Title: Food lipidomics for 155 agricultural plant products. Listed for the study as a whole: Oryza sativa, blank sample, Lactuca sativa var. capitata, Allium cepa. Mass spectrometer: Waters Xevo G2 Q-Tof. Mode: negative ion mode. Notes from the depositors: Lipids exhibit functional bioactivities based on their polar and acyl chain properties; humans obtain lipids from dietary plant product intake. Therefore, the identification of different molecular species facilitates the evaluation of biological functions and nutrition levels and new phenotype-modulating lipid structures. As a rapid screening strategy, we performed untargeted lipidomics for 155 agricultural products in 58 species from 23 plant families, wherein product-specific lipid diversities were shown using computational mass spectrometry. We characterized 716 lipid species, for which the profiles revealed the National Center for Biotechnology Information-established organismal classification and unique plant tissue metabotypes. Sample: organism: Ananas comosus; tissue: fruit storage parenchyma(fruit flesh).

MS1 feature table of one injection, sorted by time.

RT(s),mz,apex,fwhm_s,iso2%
406,1131.775,2.7e2,3,-
406,134.892,2.7e2,3,-
406,191.020,2.7e2,3,-
407,1097.790,5.6e2,2,-
407,159.975,3.4e2,4,-
407,870.627,2.3e2,3,-
407,299.200,5.6e2,5,-
407,1101.791,2.4e2,1,-
408,1118.775,6.3e2,1,-
408,674.489,5.3e2,5,-
408,1445.940,4.1e2,1,-
408,195.811,3.5e2,2,-
408,1036.805,3.3e2,3,-
408,134.034,2.4e2,3,-
408,669.452,6.8e2,6,-
408,187.937,2.2e2,2,-
408,430.630,1.9e2,4,-
409,130.041,1.9e2,2,-
409,144.882,5.2e2,3,-
409,324.718,2.8e2,3,-
409,134.037,2.6e2,4,-
409,159.980,2.6e2,1,-
409,161.891,2.5e2,2,-
409,107.025,1.9e2,1,-
410,693.465,3.5e2,2,-
410,106.039,2.0e2,3,-
410,1059.814,5.4e2,5,-
410,200.859,5.2e2,2,-
410,219.844,4.9e2,5,-
410,672.474,4.2e2,3,-
410,146.961,2.6e2,2,-
411,856.678,6.9e2,2,-
411,674.470,5.3e2,2,-
411,197.810,4.7e2,3,-
411,255.821,3.4e2,2,-
411,119.024,2.8e2,2,-
411,111.010,4.9e2,2,-
411,693.447,2.9e2,4,-
412,219.848,4.4e2,1,-
412,1035.791,4.0e2,2,-
412,142.883,3.1e2,8,-
412,159.973,3.0e2,2,-
412,698.491,2.8e2,1,-
412,700.501,3.4e2,2,-
412,164.898,1.9e2,3,-
412,1060.800,4.1e2,2,-
412,144.878,3.9e2,1,-
412,101.932,3.0e2,2,-
412,696.475,2.3e2,3,-
413,322.715,6.5e2,3,-
413,195.811,3.4e2,7,-
413,299.204,2.9e2,2,-
413,697.482,5.3e2,5,-
414,106.039,4.3e2,2,-
414,123.057,3.1e2,2,-
414,146.968,3.0e2,1,-
414,110.039,2.8e2,1,-
414,144.926,1.9e2,2,-
414,318.717,4.6e2,3,-
414,134.036,2.6e2,1,-
414,257.820,2.5e2,4,-
414,124.051,2.4e2,3,-
414,221.843,2.5e2,3,-
415,115.003,5.3e2,1,-
415,148.052,2.5e2,5,-
415,182.838,2.1e2,2,-
415,197.806,3.7e2,2,-
415,200.861,2.4e2,3,-
415,160.051,2.3e2,3,-
416,191.018,5.0e2,2,-
416,219.846,3.6e2,2,-
416,102.932,2.1e2,3,-
416,675.479,2.0e2,3,-
416,870.624,2.0e2,3,-
416,758.457,3.1e2,2,-
416,674.490,5.0e2,3,-
416,255.820,2.9e2,3,-
417,672.473,2.8e2,3,-
417,1059.818,2.0e2,4,-
417,669.453,5.3e2,2,-
417,758.475,2.2e2,2,-
418,125.036,3.1e2,2,-
418,674.475,2.8e2,4,-
418,106.039,2.8e2,2,-
418,693.456,2.5e2,3,-
418,144.887,2.4e2,2,-
418,1447.946,6.4e2,3,-
418,115.002,3.3e2,5,-
418,318.721,1.9e2,3,-
418,142.882,4.3e2,2,-
419,669.455,6.9e2,1,-
419,322.718,5.7e2,5,-
419,191.017,2.6e2,1,-
419,197.810,5.5e2,3,-
419,144.882,4.6e2,2,-
419,695.476,3.8e2,3,-
419,697.480,6.1e2,5,-
419,1448.970,5.5e2,6,-
420,137.036,2.3e2,1,-
420,102.931,2.0e2,3,-
420,162.838,1.8e2,3,-
420,674.484,4.3e2,4,-
420,196.883,3.1e2,2,-
420,106.042,1.9e2,3,-
421,121.037,2.9e2,2,-
421,130.041,2.2e2,5,-
422,762.488,3.3e2,2,-
422,318.722,2.9e2,1,-
422,219.844,2.9e2,2,-
422,109.038,6.6e2,3,-
422,144.881,4.2e2,9,-
422,221.843,4.5e2,3,-
422,134.038,2.4e2,1,-
423,695.476,4.8e2,2,-
423,672.472,3.7e2,5,-
423,136.053,3.1e2,2,-
423,197.807,5.4e2,3,-
423,320.717,5.5e2,5,-
424,696.472,3.4e2,2,-
424,219.851,4.0e2,2,-
424,157.929,2.9e2,1,-
424,199.804,3.1e2,2,-
424,122.036,1.9e2,2,-
425,124.053,3.6e2,1,-
425,670.440,3.4e2,1,-
425,123.055,2.8e2,3,-
425,698.491,2.6e2,1,-
425,1448.009,2.0e2,3,-
425,1037.790,3.5e2,3,-
425,109.045,3.5e2,1,-
425,200.858,2.0e2,2,-
425,700.511,3.5e2,3,-
425,191.019,2.7e2,2,-
426,221.844,3.9e2,2,-
426,674.496,2.9e2,3,-
426,318.718,2.7e2,4,-
426,669.446,6.2e2,6,-
426,322.717,5.2e2,2,-
426,142.883,4.7e2,5,-
426,115.003,3.6e2,6,-
426,159.977,3.4e2,2,-
426,322.708,6.7e2,2,-
426,696.455,5.0e2,2,-
426,106.041,3.2e2,2,-
426,734.461,2.8e2,4,-
426,257.825,1.9e2,3,-
427,197.806,4.4e2,1,-
427,1447.948,2.5e2,2,-
427,915.730,2.1e2,4,-
427,797.481,2.8e2,2,-
427,144.926,2.1e2,3,-
427,134.894,2.1e2,3,-
427,758.454,2.0e2,3,-
427,430.629,2.7e2,3,-
427,672.453,2.6e2,3,-
427,794.630,2.5e2,6,-
428,221.840,2.6e2,4,-
429,322.713,6.6e2,4,-
429,195.808,4.7e2,2,-
429,299.206,4.2e2,3,-
429,320.723,4.0e2,3,-
429,197.809,6.9e2,5,-
429,735.470,1.9e2,1,-
430,144.883,5.4e2,2,-
430,136.049,2.6e2,3,-
430,733.442,1.9e2,1,-
430,219.845,4.8e2,2,-
430,695.459,4.0e2,2,-
430,115.006,3.8e2,3,-
430,124.049,3.8e2,2,-
430,286.748,3.7e2,2,-
430,121.043,3.2e2,2,-
430,672.473,3.0e2,3,-
430,101.935,2.9e2,10,-
431,146.966,3.8e2,3,-
431,696.468,4.2e2,3,-
431,430.633,3.6e2,1,-
431,200.859,2.5e2,4,-
431,159.977,5.6e2,2,-
431,157.928,2.7e2,2,-
432,695.467,5.7e2,1,-
432,670.455,4.1e2,3,-
432,293.177,2.0e2,3,-
432,134.896,3.8e2,4,-
432,101.936,3.3e2,1,-
432,758.488,3.3e2,1,-
433,1061.811,4.3e2,2,-
433,219.841,2.4e2,1,-
433,146.875,2.0e2,1,-
433,1449.982,3.4e2,2,-
433,671.461,5.9e2,7,-
433,257.826,2.5e2,3,-
434,148.052,3.7e2,2,-
434,734.465,2.5e2,3,-
434,144.878,4.5e2,4,-
434,159.976,2.5e2,2,-
434,700.501,4.5e2,4,-
434,191.019,3.1e2,3,-
434,670.459,2.5e2,2,-
434,221.840,2.5e2,2,-
